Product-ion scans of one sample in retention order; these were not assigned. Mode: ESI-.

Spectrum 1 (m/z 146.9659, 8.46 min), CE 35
strong (>30%): 61.988
medium (5-30%): 84.930 102.931 102.937
weak (<5%): 59.000 84.963 100.925 100.933 114.844 146.965

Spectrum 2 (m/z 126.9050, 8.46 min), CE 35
strong (>30%): 126.904
weak (<5%): 53.060 67.941 87.864

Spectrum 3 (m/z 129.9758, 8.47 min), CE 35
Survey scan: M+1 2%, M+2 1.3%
strong (>30%): 61.988
medium (5-30%): 50.578 54.502 72.564 79.450 80.301 88.040 101.747

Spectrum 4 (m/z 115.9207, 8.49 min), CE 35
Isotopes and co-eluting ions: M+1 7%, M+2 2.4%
strong (>30%): 99.925 115.920
weak (<5%): 83.930

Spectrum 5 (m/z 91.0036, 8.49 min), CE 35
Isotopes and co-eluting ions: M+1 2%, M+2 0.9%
strong (>30%): 54.470 66.546

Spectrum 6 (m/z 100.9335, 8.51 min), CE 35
strong (>30%): 50.570 54.621 85.053 91.556

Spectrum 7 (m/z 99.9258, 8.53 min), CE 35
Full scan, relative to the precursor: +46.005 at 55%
strong (>30%): 99.925
medium (5-30%): 50.710 54.470 55.128 58.428 90.755 92.016

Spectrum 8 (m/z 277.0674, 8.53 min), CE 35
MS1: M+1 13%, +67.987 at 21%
strong (>30%): 209.079
medium (5-30%): 141.091 181.084
weak (<5%): 66.888 77.917 100.112 116.967 117.958 129.018 153.910 183.100

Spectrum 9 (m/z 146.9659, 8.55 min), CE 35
strong (>30%): 61.988
medium (5-30%): 102.931 102.937
weak (<5%): 71.903 78.047 89.024 99.925 100.926 100.933 118.915 136.961 146.965

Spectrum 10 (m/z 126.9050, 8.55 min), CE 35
strong (>30%): 126.904
medium (5-30%): 66.571 69.509 114.752
weak (<5%): 53.133 54.502 60.545 64.691 66.623 97.530 122.420

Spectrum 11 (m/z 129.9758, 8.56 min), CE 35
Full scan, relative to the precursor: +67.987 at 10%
strong (>30%): 61.988
medium (5-30%): 63.525 67.309 85.457 88.040 89.487 100.296 102.748

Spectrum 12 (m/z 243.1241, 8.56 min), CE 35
strong (>30%): 118.965 146.960 174.955
medium (5-30%): 78.958 116.928 160.976 181.122 207.101 225.112 243.123
weak (<5%): 99.008 175.097 183.102 199.133

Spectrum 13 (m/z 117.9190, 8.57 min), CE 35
strong (>30%): 100.925
medium (5-30%): 99.925 101.924 117.918

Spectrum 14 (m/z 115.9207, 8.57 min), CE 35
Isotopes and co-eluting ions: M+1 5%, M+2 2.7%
strong (>30%): 99.925 115.920
weak (<5%): 98.024

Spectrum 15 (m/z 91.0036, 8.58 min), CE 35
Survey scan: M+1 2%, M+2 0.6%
strong (>30%): 58.938 72.918 77.197 80.336 82.930 86.814

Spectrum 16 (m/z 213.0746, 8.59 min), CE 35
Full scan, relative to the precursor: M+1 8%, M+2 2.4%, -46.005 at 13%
strong (>30%): 99.081 145.086
medium (5-30%): 50.202 51.317 79.313 100.933 107.320 113.594 138.310 173.459 173.470 193.702

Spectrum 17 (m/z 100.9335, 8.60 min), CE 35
strong (>30%): 51.378 51.632 66.829 69.088 69.186 72.773 85.451 88.308 96.827

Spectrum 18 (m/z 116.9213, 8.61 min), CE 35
strong (>30%): 99.925
medium (5-30%): 100.925

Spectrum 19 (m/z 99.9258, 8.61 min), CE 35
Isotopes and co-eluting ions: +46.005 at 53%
strong (>30%): 99.925
medium (5-30%): 83.582 96.175

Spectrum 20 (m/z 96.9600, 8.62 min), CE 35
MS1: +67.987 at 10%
strong (>30%): 78.958 79.957 96.960
weak (<5%): 58.754 70.577 89.424 90.754

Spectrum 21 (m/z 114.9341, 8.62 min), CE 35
strong (>30%): 97.931 114.933
medium (5-30%): 57.717 66.831 78.607 81.957 85.141 109.589

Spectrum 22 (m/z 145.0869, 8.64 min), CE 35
strong (>30%): 100.933
medium (5-30%): 99.925
weak (<5%): 83.930 99.081 115.920 116.928 145.086

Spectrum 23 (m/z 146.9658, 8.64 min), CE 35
strong (>30%): 61.988
medium (5-30%): 102.931 102.937
weak (<5%): 99.925 100.925 100.933

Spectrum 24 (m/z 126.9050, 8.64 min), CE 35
strong (>30%): 126.904
medium (5-30%): 83.097
weak (<5%): 68.987 85.964

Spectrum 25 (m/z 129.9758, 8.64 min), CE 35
strong (>30%): 61.988
medium (5-30%): 88.040 103.102

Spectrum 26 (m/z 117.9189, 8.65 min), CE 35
strong (>30%): 100.925
medium (5-30%): 99.925 101.924 117.918
weak (<5%): 101.929

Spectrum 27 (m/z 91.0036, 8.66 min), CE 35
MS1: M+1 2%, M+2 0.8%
strong (>30%): 67.802 88.010

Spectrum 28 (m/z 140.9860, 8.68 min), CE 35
strong (>30%): 62.340 63.528 65.460 72.752 83.782 101.486 121.259

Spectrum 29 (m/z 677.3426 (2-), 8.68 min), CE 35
strong (>30%): 173.466 189.069 573.294 668.333 677.335
medium (5-30%): 127.837 141.067 145.096 224.905 331.482 379.856 452.808 820.737 1255.243

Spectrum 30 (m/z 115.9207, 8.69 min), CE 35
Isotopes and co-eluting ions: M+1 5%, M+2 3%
strong (>30%): 99.925 115.920
weak (<5%): 83.930

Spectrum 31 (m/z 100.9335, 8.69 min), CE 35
strong (>30%): 52.755 59.935 61.718 79.459 81.625 85.171

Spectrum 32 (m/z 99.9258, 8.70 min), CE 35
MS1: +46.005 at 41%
strong (>30%): 99.925
medium (5-30%): 50.127 68.090

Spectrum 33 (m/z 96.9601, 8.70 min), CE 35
strong (>30%): 78.959 79.957 96.960
weak (<5%): 50.750 51.712 51.718 51.747 57.478 57.669 66.620 73.124 91.378

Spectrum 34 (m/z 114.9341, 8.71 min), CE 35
strong (>30%): 97.931 114.933
medium (5-30%): 53.011 91.993

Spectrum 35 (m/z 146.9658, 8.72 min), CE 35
strong (>30%): 61.988 102.931
medium (5-30%): 102.937
weak (<5%): 58.985 89.024 100.925 100.933 144.172

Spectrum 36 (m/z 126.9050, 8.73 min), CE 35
strong (>30%): 126.904
medium (5-30%): 63.935 72.034 84.996

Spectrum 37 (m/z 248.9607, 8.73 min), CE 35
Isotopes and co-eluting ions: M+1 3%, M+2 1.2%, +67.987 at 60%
strong (>30%): 112.985
weak (<5%): 92.919 136.909 222.274

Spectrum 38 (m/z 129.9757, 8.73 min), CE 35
strong (>30%): 61.988
medium (5-30%): 61.071 63.006 71.933 87.901 88.040 97.931 98.938 101.980 104.976

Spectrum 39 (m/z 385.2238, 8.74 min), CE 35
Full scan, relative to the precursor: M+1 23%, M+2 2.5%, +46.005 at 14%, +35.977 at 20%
strong (>30%): 112.985 385.221
medium (5-30%): 109.065 136.909 180.972 248.959
weak (<5%): 76.998 83.050 113.848 121.065 145.049 171.065 201.076 297.187

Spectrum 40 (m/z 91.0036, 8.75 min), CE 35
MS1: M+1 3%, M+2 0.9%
strong (>30%): 53.907 58.276 69.090 70.133

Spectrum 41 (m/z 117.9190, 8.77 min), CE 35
strong (>30%): 100.925
medium (5-30%): 99.925 101.924 117.918
weak (<5%): 61.980 104.925

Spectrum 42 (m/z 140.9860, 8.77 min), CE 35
strong (>30%): 50.779 57.067 71.660 76.258 76.920 88.706 91.752 113.297

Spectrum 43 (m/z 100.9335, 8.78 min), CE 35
strong (>30%): 51.370 56.738 61.013 93.464 100.933

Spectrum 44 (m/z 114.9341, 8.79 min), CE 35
strong (>30%): 97.931 114.933
medium (5-30%): 58.981 109.121

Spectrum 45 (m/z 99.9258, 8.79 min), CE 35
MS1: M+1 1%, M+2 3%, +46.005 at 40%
strong (>30%): 99.925
medium (5-30%): 58.979 64.921 87.002

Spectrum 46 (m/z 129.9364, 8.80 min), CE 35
strong (>30%): 61.988
medium (5-30%): 108.958 127.071

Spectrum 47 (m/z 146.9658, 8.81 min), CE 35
strong (>30%): 61.988 102.931
medium (5-30%): 100.933
weak (<5%): 100.925 146.965

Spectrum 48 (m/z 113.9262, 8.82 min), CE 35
strong (>30%): 97.931 113.926
medium (5-30%): 52.937 75.074

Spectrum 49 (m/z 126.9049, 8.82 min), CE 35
strong (>30%): 126.904
medium (5-30%): 54.769 59.752 61.827 89.070 90.352 99.511

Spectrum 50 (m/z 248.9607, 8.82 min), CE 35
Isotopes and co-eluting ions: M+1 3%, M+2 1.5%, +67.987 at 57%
strong (>30%): 112.985
weak (<5%): 53.938 63.932 92.919 109.018 114.948 136.909 174.053

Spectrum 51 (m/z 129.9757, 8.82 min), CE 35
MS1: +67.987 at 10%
strong (>30%): 61.988
medium (5-30%): 88.040 97.931 98.938

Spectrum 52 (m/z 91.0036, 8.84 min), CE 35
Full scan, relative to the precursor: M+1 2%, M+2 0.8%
strong (>30%): 53.229 53.343 53.396 54.490 55.059 58.971 60.412 63.490 76.895 82.433 82.570

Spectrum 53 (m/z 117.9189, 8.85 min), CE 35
strong (>30%): 100.925
medium (5-30%): 99.925 101.924 117.918
weak (<5%): 66.971 103.125

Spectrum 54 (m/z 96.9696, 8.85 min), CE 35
strong (>30%): 78.958 79.957
weak (<5%): 88.946

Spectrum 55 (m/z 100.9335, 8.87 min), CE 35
strong (>30%): 52.554 52.743 58.311 61.251 62.563 67.619 68.270 70.833 71.247 75.737 81.698 86.492 96.455 100.933

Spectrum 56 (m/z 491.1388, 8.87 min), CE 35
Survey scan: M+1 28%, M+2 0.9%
strong (>30%): 100.933 130.943
weak (<5%): 115.920

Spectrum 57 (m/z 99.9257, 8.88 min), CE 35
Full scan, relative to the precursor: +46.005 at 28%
strong (>30%): 99.925
medium (5-30%): 50.153 51.218 56.802 66.170 66.631 77.382 87.435 93.477 96.444

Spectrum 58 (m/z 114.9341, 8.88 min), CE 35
strong (>30%): 97.931 114.933
medium (5-30%): 50.928 60.917

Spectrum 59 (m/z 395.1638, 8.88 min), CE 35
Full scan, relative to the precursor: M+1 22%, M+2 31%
strong (>30%): 102.948 146.938 190.927 329.174 395.162
medium (5-30%): 135.945 174.955 282.132 298.344 327.161 327.182 335.835 377.231 380.430

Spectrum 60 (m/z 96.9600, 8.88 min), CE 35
strong (>30%): 78.959 79.957 96.960
weak (<5%): 75.032

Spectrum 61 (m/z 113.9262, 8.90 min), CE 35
strong (>30%): 97.931 113.926
medium (5-30%): 68.995 70.406 74.228

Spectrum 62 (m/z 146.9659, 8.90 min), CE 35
strong (>30%): 61.988 102.931
medium (5-30%): 102.937
weak (<5%): 78.920 87.030 89.024 97.989 100.933 127.042 146.965

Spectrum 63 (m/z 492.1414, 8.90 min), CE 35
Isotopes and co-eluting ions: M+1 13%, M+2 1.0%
strong (>30%): 100.933 101.933 130.943
medium (5-30%): 131.943
weak (<5%): 115.920

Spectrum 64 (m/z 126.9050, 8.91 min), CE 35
strong (>30%): 126.904
medium (5-30%): 50.738 51.539 54.742 56.773 61.416 66.082

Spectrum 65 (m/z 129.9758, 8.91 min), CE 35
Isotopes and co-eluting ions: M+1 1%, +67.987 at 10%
strong (>30%): 61.988
medium (5-30%): 88.040
weak (<5%): 66.916 107.978 112.081

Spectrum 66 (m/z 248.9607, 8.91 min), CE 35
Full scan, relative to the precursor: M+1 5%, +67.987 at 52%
strong (>30%): 112.985
weak (<5%): 77.029 79.957 85.074 92.894 93.034 114.949 116.999 136.909 154.043 164.091 191.939 213.091 231.102

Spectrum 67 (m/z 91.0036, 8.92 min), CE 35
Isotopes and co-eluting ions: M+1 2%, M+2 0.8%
strong (>30%): 61.267 66.197 69.219 80.986

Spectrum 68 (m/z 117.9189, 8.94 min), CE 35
strong (>30%): 100.925
medium (5-30%): 99.925 101.924 117.918
weak (<5%): 107.081

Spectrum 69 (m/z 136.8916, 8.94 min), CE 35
strong (>30%): 93.034
medium (5-30%): 136.891
weak (<5%): 81.963 86.037 89.066 99.925 104.015

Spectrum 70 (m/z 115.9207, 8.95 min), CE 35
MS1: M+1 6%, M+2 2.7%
strong (>30%): 99.925 115.920
weak (<5%): 83.930

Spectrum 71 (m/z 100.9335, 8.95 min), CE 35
strong (>30%): 50.585 59.158 62.703 93.872 100.933

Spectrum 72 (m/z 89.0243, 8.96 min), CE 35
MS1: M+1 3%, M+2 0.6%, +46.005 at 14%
strong (>30%): 89.024
weak (<5%): 65.647

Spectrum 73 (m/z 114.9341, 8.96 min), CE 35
strong (>30%): 97.931 114.933
medium (5-30%): 54.055 86.116

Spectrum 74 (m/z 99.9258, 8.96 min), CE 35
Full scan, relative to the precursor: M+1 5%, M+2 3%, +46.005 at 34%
strong (>30%): 99.925
medium (5-30%): 53.492 54.677 56.767 56.774 58.808 65.624 67.334 75.265 80.704

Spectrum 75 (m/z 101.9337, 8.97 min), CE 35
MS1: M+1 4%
strong (>30%): 77.245 86.239 91.174 93.594

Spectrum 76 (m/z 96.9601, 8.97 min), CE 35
strong (>30%): 78.959 96.960
medium (5-30%): 79.957
weak (<5%): 57.200 92.380

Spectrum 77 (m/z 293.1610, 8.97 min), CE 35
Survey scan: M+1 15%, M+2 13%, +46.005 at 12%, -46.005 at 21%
strong (>30%): 79.957 96.959 164.107 247.153
medium (5-30%): 71.091 92.104 246.166

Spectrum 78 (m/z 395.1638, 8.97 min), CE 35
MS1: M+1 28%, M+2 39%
strong (>30%): 61.988 78.958 102.948 146.938 148.807 148.816 174.955 190.928
medium (5-30%): 116.928 130.943 148.834 183.010 268.925 298.813

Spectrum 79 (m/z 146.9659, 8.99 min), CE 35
strong (>30%): 61.988
medium (5-30%): 102.931
weak (<5%): 66.019 70.086 86.074 99.925 100.925 100.933 102.937 103.879

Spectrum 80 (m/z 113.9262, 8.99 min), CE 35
strong (>30%): 97.931 113.926
medium (5-30%): 63.153 80.707 86.858 93.123 107.221 109.390

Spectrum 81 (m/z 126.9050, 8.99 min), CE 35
strong (>30%): 126.904
medium (5-30%): 90.109 103.911 115.851 119.019

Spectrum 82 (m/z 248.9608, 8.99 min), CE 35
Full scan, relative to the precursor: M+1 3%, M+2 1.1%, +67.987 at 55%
strong (>30%): 112.985
weak (<5%): 59.982 61.077 63.074 100.933 106.884 121.850 129.164 136.909 145.896 205.086 209.269 213.092 244.886

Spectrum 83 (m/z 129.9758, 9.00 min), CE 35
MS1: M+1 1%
strong (>30%): 61.988
medium (5-30%): 88.040 98.938

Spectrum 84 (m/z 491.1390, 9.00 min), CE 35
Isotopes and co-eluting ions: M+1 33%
strong (>30%): 98.939 100.933 130.943
medium (5-30%): 128.949
weak (<5%): 89.074 89.078 129.055 166.163 192.046 207.146 298.692 327.261 329.229 354.320

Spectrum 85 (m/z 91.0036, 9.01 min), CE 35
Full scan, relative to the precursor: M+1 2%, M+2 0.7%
strong (>30%): 50.961 68.825 70.061 80.558

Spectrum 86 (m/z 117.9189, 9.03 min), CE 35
strong (>30%): 99.925 100.925
medium (5-30%): 101.924 117.918

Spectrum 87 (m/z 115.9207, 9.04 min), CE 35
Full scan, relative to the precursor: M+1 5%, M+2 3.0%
strong (>30%): 99.925 115.920
weak (<5%): 83.930

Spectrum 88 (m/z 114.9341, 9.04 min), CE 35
strong (>30%): 97.931 114.933
medium (5-30%): 51.928 53.018 54.053 68.055 72.020 86.903

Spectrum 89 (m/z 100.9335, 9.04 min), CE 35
strong (>30%): 50.076 55.027 58.043 100.933

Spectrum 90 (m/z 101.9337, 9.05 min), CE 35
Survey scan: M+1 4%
strong (>30%): 52.625 52.626 53.159 61.825 94.815 95.453 99.729

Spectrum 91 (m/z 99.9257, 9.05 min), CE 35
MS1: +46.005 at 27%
strong (>30%): 99.925
medium (5-30%): 51.394 57.377 57.729 58.402 71.103 97.763

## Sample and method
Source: Homo sapiens
Instrument: Thermo Fusion Tribrid Orbitrap
Treatment: after FMT-AID
Clinical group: ulcerative colitis
Material: colon biopsy
Sample: factor: Post-FMT; chromatography: Reversed phase; ACQUITY UPLC CSH C18 (100 x 1 mm, 1.7 um); sample source: Biopsy
Title: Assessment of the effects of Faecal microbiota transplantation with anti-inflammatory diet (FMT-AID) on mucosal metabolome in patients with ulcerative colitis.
